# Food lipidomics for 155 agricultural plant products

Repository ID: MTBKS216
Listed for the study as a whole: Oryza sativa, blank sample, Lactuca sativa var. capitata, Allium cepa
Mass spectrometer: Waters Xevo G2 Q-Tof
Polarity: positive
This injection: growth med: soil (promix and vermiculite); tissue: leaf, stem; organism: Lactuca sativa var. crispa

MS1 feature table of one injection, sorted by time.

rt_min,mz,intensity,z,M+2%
11.14,1092.781,5.6e2,1,-
11.14,536.441,4.4e2,-,-
11.14,111.092,4.4e2,-,-
11.14,872.557,3.7e2,-,-
11.14,716.524,5.6e2,-,-
11.14,392.292,4.0e2,-,-
11.15,111.095,4.5e2,-,-
11.15,780.570,3.8e2,-,-
11.15,782.558,3.3e2,-,-
11.15,893.537,5.8e2,-,-
11.15,1093.812,5.3e2,-,-
11.15,427.377,3.9e2,-,-
11.15,170.128,1.1e3,-,-
11.15,573.500,3.2e2,-,-
11.16,714.505,1.7e3,1,-
11.16,169.133,5.2e2,-,-
11.17,691.510,5.0e2,-,-
11.17,118.087,3.9e2,-,-
11.17,171.147,3.4e2,-,-
11.17,871.577,9.9e2,-,-
11.17,713.488,3.9e2,-,-
11.18,758.569,6.0e2,-,-
11.18,894.538,5.4e2,-,-
11.18,712.498,9.4e2,-,-
11.18,1092.308,7.1e2,2,-
11.18,693.440,3.9e2,-,-
11.19,941.909,5.3e2,-,-
11.19,688.481,4.4e2,-,-
11.20,893.555,4.6e2,-,-
11.20,1091.799,4.3e2,-,-
11.20,118.086,4.1e2,-,-
11.21,199.169,3.2e2,-,-
11.21,941.924,7.1e2,-,-
11.21,673.478,5.9e2,-,-
11.21,688.504,4.4e2,-,-
11.21,536.434,4.9e2,-,-
11.22,715.497,5.5e2,-,-
11.22,713.501,4.1e2,-,-
11.22,941.913,6.3e2,-,-
11.22,716.513,4.8e2,-,-
11.23,575.488,3.2e2,-,-
11.24,717.443,4.0e2,-,-
11.24,575.511,3.2e2,-,-
11.24,1092.793,3.7e2,2,-
11.24,1092.817,6.4e2,-,-
11.24,409.381,5.3e2,-,-
11.25,940.908,9.6e2,-,-
11.25,139.123,4.1e2,-,-
11.25,782.575,3.8e2,-,-
11.25,149.016,5.3e2,-,-
11.25,279.162,3.6e2,-,-
11.26,125.108,3.6e2,-,-
11.26,712.485,8.3e2,-,-
11.26,190.960,7.6e2,-,-
11.27,170.128,1.0e3,1,-
11.27,716.525,4.4e2,-,-
11.27,184.142,3.2e2,-,-
11.27,1093.796,5.1e2,1,-
11.27,128.107,4.1e2,-,-
11.28,712.502,7.7e2,-,-
11.28,183.142,4.6e2,-,-
11.28,714.503,1.2e3,-,-
11.28,1092.294,8.3e2,-,-
11.28,1092.800,4.9e2,-,-
11.29,129.101,3.7e2,-,-
11.29,711.474,3.4e2,-,-
11.29,871.568,6.3e2,-,-
11.29,111.091,5.3e2,-,-
11.30,693.443,6.3e2,-,-
11.30,1245.106,5.8e2,-,-
11.30,713.481,3.6e2,-,-
11.31,690.506,1.3e3,-,-
11.31,575.501,4.7e2,-,-
11.32,391.280,9.4e2,-,-
11.32,139.120,3.3e2,-,-
11.32,1244.063,8.9e2,-,-
11.32,338.344,4.5e2,-,-
11.33,688.499,4.8e2,-,-
11.33,167.033,5.0e2,-,-
11.33,894.545,4.5e2,-,-
11.33,155.118,3.7e2,-,-
11.33,392.287,3.2e2,-,-
11.34,871.584,6.7e2,-,-
11.34,169.133,6.4e2,-,-
11.34,695.451,6.4e2,1,-
11.34,111.095,3.2e2,-,-
11.34,893.545,3.7e2,-,-
11.35,409.382,5.2e2,-,-
11.35,758.563,3.7e2,-,-
11.35,1244.041,1.2e3,-,-
11.35,717.430,3.5e2,-,-
11.36,1245.074,8.2e2,-,-
11.36,536.440,3.9e2,-,-
11.36,170.126,7.0e2,-,-
11.36,872.562,5.1e2,-,-
11.36,392.280,4.6e2,-,-
11.37,871.573,9.6e2,-,-
11.37,688.490,4.9e2,-,-
11.37,167.033,3.7e2,-,-
11.37,1092.284,4.1e2,2,-
11.38,391.284,1.6e3,-,-
11.38,1093.810,5.9e2,-,-
11.38,719.460,3.3e2,-,-
11.38,715.518,5.1e2,-,-
11.39,697.462,3.5e2,-,-
11.39,673.478,5.0e2,-,-
11.39,199.163,4.6e2,-,-
11.39,717.447,4.3e2,-,-
11.39,118.085,3.8e2,-,-
11.39,139.125,3.5e2,-,-
11.39,714.492,1.2e3,-,-
11.39,690.505,1.2e3,-,-
11.39,712.479,7.8e2,-,-
11.39,392.286,7.1e2,-,-
11.39,1094.313,4.5e2,-,-
11.41,716.526,9.2e2,1,-
11.42,536.435,4.1e2,-,-
11.42,715.507,4.4e2,-,-
11.42,713.494,3.4e2,-,-
11.42,147.930,1.1e3,-,-
11.42,871.568,6.6e2,-,-
11.43,190.957,1.0e3,-,-
11.43,129.104,4.2e2,-,-
11.44,151.124,4.8e2,-,-
11.44,688.499,3.9e2,-,-
11.44,1093.308,3.9e2,-,-
11.44,920.874,3.4e2,-,-
11.44,710.494,4.5e2,-,-
11.45,871.553,4.5e2,-,-
11.45,392.285,3.9e2,-,-
11.45,169.131,4.5e2,-,-
11.45,719.462,4.4e2,-,-
11.46,691.505,6.2e2,-,-
11.46,714.504,9.3e2,-,-
11.46,695.462,5.4e2,-,-
11.46,427.380,3.7e2,-,-
11.46,207.159,3.8e2,-,-
11.46,129.099,3.7e2,-,-
11.47,391.282,1.6e3,-,-
11.47,149.013,6.1e2,-,-
11.47,139.123,4.3e2,-,-
11.47,409.387,4.2e2,-,-
11.47,167.031,3.2e2,-,-
11.47,338.342,3.2e2,-,-
11.48,158.153,5.2e2,-,-
11.49,697.477,3.3e2,-,-
11.49,111.092,4.6e2,-,-
11.49,875.551,3.8e2,-,-
11.49,125.103,3.3e2,-,-
11.50,714.516,1.1e3,-,-
11.50,691.517,5.7e2,-,-
11.50,766.729,4.5e2,1,-
11.51,409.382,5.2e2,1,-
11.51,391.286,1.1e3,-,-
11.52,118.087,3.5e2,-,-
11.52,129.101,7.5e2,-,-
11.52,1195.137,3.6e2,-,-
11.52,128.110,3.5e2,-,-
11.52,171.137,3.4e2,-,-
11.52,158.155,3.4e2,-,-
11.52,391.280,1.3e3,-,-
11.52,1092.819,3.6e2,-,-
11.52,715.497,3.6e2,-,-
11.53,1195.115,3.2e2,-,-
11.53,170.124,9.4e2,-,-
11.53,894.553,4.2e2,-,-
11.54,688.507,3.4e2,-,-
11.54,942.918,7.7e2,-,-
11.54,279.159,4.1e2,-,-
11.55,147.933,1.0e3,-,-
11.55,536.433,5.1e2,-,-
11.55,695.441,3.7e2,-,-
11.55,758.569,3.6e2,1,-
11.55,872.580,6.4e2,-,-
11.55,695.465,6.4e2,-,-
11.55,893.538,4.8e2,-,-
11.55,871.567,6.5e2,-,-
11.56,171.148,6.8e2,-,-
11.56,688.478,4.2e2,-,-
11.56,383.372,6.2e2,-,-
11.57,183.147,3.6e2,-,-
11.57,450.361,3.6e2,-,-
11.57,391.285,1.4e3,-,-
11.57,894.541,5.2e2,-,-
11.58,691.507,1.4e3,-,-
11.58,188.958,7.3e2,-,-
11.58,409.368,5.5e2,-,-
11.58,239.157,3.6e2,-,-
11.58,241.197,4.3e2,-,-
11.58,767.752,3.2e2,-,-
11.59,715.527,5.5e2,-,-
11.59,893.558,3.6e2,-,-
11.59,409.387,4.3e2,-,-
11.59,693.445,3.6e2,-,-
11.59,697.476,3.2e2,-,-
11.60,871.569,7.2e2,-,-
11.60,536.424,4.1e2,-,-
11.60,691.492,3.9e2,-,-
11.60,766.748,3.5e2,-,-
11.61,149.023,9.2e2,-,-
11.62,207.159,3.3e2,-,-
11.62,716.512,1.1e3,-,-
11.62,170.126,1.0e3,-,-
11.62,871.583,5.6e2,-,-
11.63,149.930,9.4e2,-,-
11.63,695.446,5.9e2,-,-
11.63,129.096,3.8e2,-,-
11.63,719.457,3.6e2,1,-
11.63,893.536,3.3e2,-,-
11.64,714.505,1.5e3,-,-
11.64,717.444,3.6e2,-,-
11.65,171.148,3.9e2,-,-
11.65,688.492,7.2e2,-,-
11.65,871.540,3.3e2,-,-
11.65,695.452,5.1e2,-,-
11.65,392.288,4.8e2,-,-
11.66,758.571,3.4e2,-,-
11.66,690.517,1.1e3,-,-
11.66,873.585,3.4e2,-,-
11.66,118.088,3.3e2,-,-
11.67,169.133,7.0e2,-,-
11.67,427.387,4.3e2,-,-
11.67,717.433,3.6e2,-,-
11.69,871.586,7.1e2,-,-
11.69,536.441,4.2e2,-,-
11.69,893.522,3.8e2,-,-
11.69,575.507,3.2e2,-,-
11.69,279.151,3.8e2,-,-
11.70,712.484,1.3e3,-,-
11.70,716.524,6.1e2,-,-
11.70,719.450,3.3e2,-,-
11.71,147.923,4.7e2,-,-
11.72,188.959,6.9e2,-,-
11.72,167.037,4.3e2,-,-
11.73,188.953,7.1e2,-,-
11.73,183.149,4.6e2,-,-
11.74,712.507,5.4e2,-,-
11.74,894.541,3.3e2,1,-
11.74,691.512,6.6e2,-,-
11.74,279.158,3.8e2,-,-
11.74,673.487,3.5e2,-,-
11.75,695.460,5.8e2,1,-
11.75,715.520,6.4e2,-,-
11.75,392.282,5.7e2,-,-
11.75,716.503,5.2e2,-,-
11.76,149.932,1.0e3,-,-
11.76,155.116,3.4e2,-,-
11.76,893.525,4.6e2,-,-
11.76,536.433,3.6e2,-,-
11.77,125.109,5.1e2,-,-
11.77,695.474,3.2e2,-,-
11.77,169.134,5.3e2,-,-
11.77,142.123,3.4e2,-,-
11.78,756.555,4.5e2,-,-
11.78,241.205,4.5e2,-,-
11.78,188.959,8.2e2,-,-
11.78,118.083,3.6e2,-,-
11.79,170.121,6.1e2,-,-
11.79,207.158,4.4e2,-,-
11.79,129.101,3.5e2,-,-
11.80,125.106,5.4e2,-,-
11.80,871.607,3.5e2,-,-
11.81,893.554,3.5e2,-,-
11.81,690.509,9.3e2,-,-
11.81,780.554,3.5e2,1,-
11.82,719.453,3.5e2,-,-
11.82,158.153,3.3e2,-,-
11.83,147.933,9.7e2,-,-
11.83,713.499,4.3e2,-,-
11.83,170.129,1.0e3,-,-
11.83,169.132,7.4e2,-,-
11.83,139.122,3.7e2,-,-
11.84,691.511,4.8e2,-,-
11.84,712.497,9.2e2,-,-
11.84,188.958,8.8e2,-,-
11.87,872.580,5.8e2,-,-
11.87,719.475,3.9e2,1,-
11.87,695.474,3.6e2,-,-
11.87,169.135,4.8e2,-,-
11.87,716.518,4.3e2,-,-
11.87,691.529,3.5e2,-,-
11.87,207.158,3.4e2,-,-
11.88,715.521,4.3e2,-,-
11.88,697.475,3.6e2,-,-
11.89,712.499,7.0e2,-,-
11.89,167.033,6.6e2,-,-
11.89,188.962,6.0e2,-,-
11.89,695.457,5.9e2,-,-
11.89,128.108,3.2e2,-,-
11.89,190.958,8.4e2,-,-
11.89,536.447,5.1e2,-,-
11.90,893.530,1.2e3,-,-
11.90,169.130,9.8e2,-,-
11.91,719.460,3.7e2,-,-
11.91,688.482,3.6e2,-,-
11.92,713.481,4.8e2,-,-
11.92,167.030,3.5e2,-,-
11.92,716.511,5.6e2,-,-
11.92,111.096,4.3e2,-,-
11.93,690.508,1.2e3,-,-
11.93,871.572,1.1e3,-,-
11.93,217.108,3.9e2,-,-
11.93,190.963,4.3e2,-,-
11.93,219.175,3.4e2,-,-
11.94,129.102,4.3e2,-,-
11.94,279.159,3.8e2,-,-
11.95,147.932,1.1e3,-,-
11.95,627.573,1.1e3,-,-
11.95,716.532,3.8e2,-,-
11.96,714.514,1.1e3,-,-
11.96,872.559,4.2e2,-,-
11.96,695.465,8.1e2,-,-
11.96,712.488,7.0e2,-,-
11.96,183.146,3.2e2,-,-
11.97,628.573,7.4e2,-,-
11.97,717.527,4.9e2,-,-
11.97,149.024,8.2e2,-,-
11.98,688.472,6.6e2,-,-
11.98,169.134,6.2e2,-,-
11.98,167.035,3.3e2,-,-
11.98,149.933,8.7e2,-,-
11.98,129.100,7.1e2,-,-
11.98,156.131,3.4e2,-,-
11.98,338.344,3.3e2,-,-
11.99,279.154,6.3e2,-,-
11.99,1130.309,5.3e2,-,-
11.99,575.513,3.4e2,-,-
11.99,758.564,3.4e2,-,-
12.00,693.463,3.2e2,-,-
12.01,627.565,8.4e2,-,-
12.01,688.489,5.6e2,-,-
12.01,673.490,3.9e2,-,-
12.02,149.931,9.7e2,-,-
12.02,691.516,5.4e2,1,-
12.02,129.103,3.6e2,-,-
12.02,1129.330,3.4e2,-,-
12.02,717.529,3.2e2,-,-
12.02,575.505,3.8e2,-,-
12.02,190.956,8.0e2,-,-
12.03,690.515,1.1e3,-,-
12.03,713.498,7.3e2,-,-
12.04,688.478,5.8e2,-,-
12.04,125.107,4.5e2,-,-
12.04,171.149,4.0e2,-,-
12.05,1129.807,5.4e2,-,-
12.05,872.584,4.1e2,-,-
12.05,695.452,3.8e2,-,-
12.06,717.446,3.2e2,-,-
12.06,183.150,3.5e2,-,-
12.07,688.493,5.3e2,-,-
12.07,1129.831,6.3e2,-,-
12.07,111.092,4.0e2,-,-
12.07,715.511,3.9e2,-,-
12.07,872.573,5.8e2,-,-
12.08,716.510,4.1e2,-,-
12.08,338.339,3.4e2,-,-
12.08,184.149,3.2e2,-,-
12.08,713.485,5.3e2,-,-
12.08,716.524,3.5e2,-,-
12.09,149.930,8.2e2,-,-
12.09,1129.313,6.7e2,1,-
12.09,167.030,3.4e2,-,-
12.09,139.123,6.1e2,-,-
12.09,1129.789,3.7e2,-,-
12.10,169.129,6.1e2,-,-
12.10,693.453,4.0e2,-,-
12.10,695.495,3.2e2,-,-
12.10,1130.814,4.4e2,1,-
12.11,948.899,3.8e2,-,-
12.11,695.459,4.5e2,-,-
12.11,1131.328,3.7e2,-,-
12.12,715.526,4.4e2,-,-
12.12,673.481,4.0e2,-,-
12.12,149.018,3.3e2,-,-
12.13,207.158,4.6e2,-,-
12.13,871.578,1.0e3,-,-
12.13,948.885,3.3e2,-,-
12.14,690.505,1.6e3,-,-
12.14,392.281,4.4e2,-,-
12.15,241.209,5.2e2,-,-
12.15,715.517,4.9e2,-,-
12.16,990.944,4.4e2,-,-
12.16,190.959,9.3e2,-,-
12.16,713.483,6.4e2,-,-
12.16,129.107,4.9e2,-,-
12.16,1130.825,3.8e2,-,-
12.16,575.492,3.5e2,-,-
12.16,758.576,4.1e2,-,-
12.17,1130.306,6.0e2,-,-
12.17,188.958,7.7e2,-,-
12.17,207.162,5.6e2,-,-
12.17,691.499,4.5e2,-,-
12.17,118.087,4.4e2,-,-
12.17,128.107,3.9e2,-,-
12.17,183.148,3.5e2,-,-
12.17,536.444,3.4e2,-,-
12.18,427.372,3.3e2,-,-
12.18,948.911,7.7e2,-,-
12.18,149.023,7.3e2,-,-
12.18,688.474,5.6e2,-,-
